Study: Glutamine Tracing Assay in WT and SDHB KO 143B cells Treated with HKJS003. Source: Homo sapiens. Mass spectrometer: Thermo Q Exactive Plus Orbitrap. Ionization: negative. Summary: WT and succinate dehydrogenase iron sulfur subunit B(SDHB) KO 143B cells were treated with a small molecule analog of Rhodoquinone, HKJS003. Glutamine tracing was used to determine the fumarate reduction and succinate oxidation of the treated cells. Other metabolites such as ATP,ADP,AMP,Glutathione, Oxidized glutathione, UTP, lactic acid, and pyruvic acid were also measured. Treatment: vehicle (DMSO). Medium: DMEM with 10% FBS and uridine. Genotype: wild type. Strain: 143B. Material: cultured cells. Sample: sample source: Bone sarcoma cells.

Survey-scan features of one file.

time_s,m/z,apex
35,111.008,8.1e4
35,178.073,8.0e4
35,176.093,7.8e4
35,146.046,7.7e4
35,123.066,7.6e4
35,165.066,7.5e4
35,150.001,7.3e4
35,169.061,7.2e4
38,80.010,7.5e4
46,76.003,4.6e5
46,100.998,2.3e5
46,106.044,1.5e5
46,115.029,1.4e5
46,118.004,1.3e5
46,84.019,1.1e5
46,180.041,9.6e4
46,214.109,8.6e4
47,94.003,3.7e5
47,229.084,1.5e5
47,187.073,1.4e5
47,119.035,1.2e5
47,85.003,1.0e5
47,264.100,1.0e5
47,160.070,9.9e4
47,93.027,8.9e4
47,194.057,8.6e4
47,220.084,8.4e4
47,181.051,7.2e4
48,186.157,6.9e4
50,146.965,1.1e5
50,167.045,7.4e4
53,80.010,8.3e4
53,152.082,7.5e4
53,124.943,7.4e4
54,106.048,1.2e5
54,130.050,9.2e4
54,207.088,8.9e4
54,160.070,8.7e4
54,197.058,8.0e4
54,149.071,7.8e4
54,168.077,7.4e4
54,125.071,7.2e4
54,101.034,7.0e4
54,165.066,6.8e4
56,76.987,2.1e5
56,73.016,1.5e5
56,137.046,1.4e5
56,124.014,1.2e5
56,118.004,1.1e5
56,151.070,9.4e4
56,153.066,8.0e4
56,192.077,7.9e4
56,125.054,6.9e4
59,106.044,8.4e4
62,136.039,8.7e4
62,186.157,7.5e4
64,111.008,7.5e4
64,200.173,7.4e4
64,162.959,7.2e4
66,97.028,8.9e4
66,94.992,7.0e4
67,170.996,6.8e4
69,80.010,9.3e4
69,219.007,7.4e4
70,106.044,1.2e5
70,143.035,1.2e5
70,100.998,1.1e5
70,132.029,9.3e4
70,93.045,8.9e4
70,124.059,8.6e4
70,121.003,7.8e4
70,206.163,6.9e4
75,229.084,1.6e5
75,214.109,8.2e4
79,180.989,9.1e4
83,203.057,1.5e5
83,201.089,1.5e5
83,218.068,1.3e5
83,146.046,1.2e5
83,172.051,1.2e5
83,190.062,1.1e5
83,249.089,1.1e5
83,137.054,9.9e4
83,215.093,9.8e4
83,118.004,9.7e4
83,167.045,8.2e4
83,83.032,7.8e4
83,121.003,7.3e4
83,234.099,6.9e4
85,160.070,9.4e4
85,180.041,8.4e4
85,162.959,7.4e4
86,159.102,8.4e4
88,229.084,1.7e5
88,109.003,1.4e5
88,152.082,8.8e4
88,125.071,8.1e4
88,220.084,7.7e4
88,221.068,7.4e4
89,117.019,2.5e5
89,132.039,1.5e5
89,100.998,1.5e5
89,131.043,1.3e5
89,106.043,1.2e5
89,123.030,1.2e5
89,106.036,1.1e5
89,212.057,1.0e5
89,219.088,1.0e5
89,187.081,9.2e4
89,149.082,9.2e4
89,124.014,9.0e4
89,151.070,7.9e4
89,164.065,7.8e4
89,181.051,6.8e4
90,188.082,7.6e4
92,217.073,1.0e5
92,169.123,8.6e4
92,149.071,8.5e4
92,206.163,7.9e4
93,200.173,9.1e4
93,153.091,7.5e4
95,114.935,9.4e4
98,147.055,1.1e5
98,179.071,8.7e4
99,117.019,2.7e5
99,174.041,9.6e4
99,116.071,8.8e4
99,121.003,8.2e4
102,244.120,7.1e4
103,115.029,1.5e5
103,143.036,1.5e5
103,201.089,1.1e5
103,187.073,1.1e5
103,151.070,1.0e5
103,168.041,1.0e5
103,127.039,9.1e4
103,144.019,8.7e4
103,119.043,8.5e4
103,83.032,8.5e4
103,167.045,7.6e4
103,154.025,7.2e4
103,192.077,7.1e4
106,146.965,1.7e5
108,149.082,1.0e5
108,153.066,8.5e4
108,296.127,8.1e4
108,111.008,7.5e4
108,227.068,7.1e4
108,85.998,6.9e4
108,87.019,6.9e4
111,121.059,1.3e5
111,160.070,1.0e5
111,159.102,1.0e5
111,124.014,1.0e5
111,332.676,9.7e4
111,151.039,8.9e4
112,819.520,3.0e5
112,115.014,2.3e5
112,76.987,2.2e5
112,100.998,2.1e5
112,84.019,1.0e5
112,125.071,7.5e4
112,136.039,7.0e4
114,745.504,2.3e5
114,719.488,1.2e5
114,771.519,1.1e5
114,135.011,6.9e4
114,273.128,2.1e5
115,883.536,4.3e5
115,747.520,4.2e5
115,788.548,4.0e5
115,465.305,2.1e5
115,835.536,2.0e5
115,124.059,1.0e5
115,307.195,1.0e5
115,395.247,8.5e4
115,325.168,8.0e4
115,417.211,1.9e5
115,321.211,9.3e4
115,351.221,6.9e4
116,861.552,4.4e5
116,421.227,3.8e5
116,786.531,3.4e5
116,760.515,3.3e5
116,764.524,3.1e5
116,746.512,2.0e5
116,833.520,1.5e5
116,859.535,1.4e5
116,381.232,1.2e5
116,365.343,8.4e4
116,425.258,7.1e4
116,390.269,6.9e4
117,353.201,3.9e5
117,279.164,2.4e5
117,397.227,2.0e5
117,337.206,1.8e5
117,441.253,1.2e5
117,293.143,1.0e5
117,489.278,1.0e5
117,321.174,7.8e4
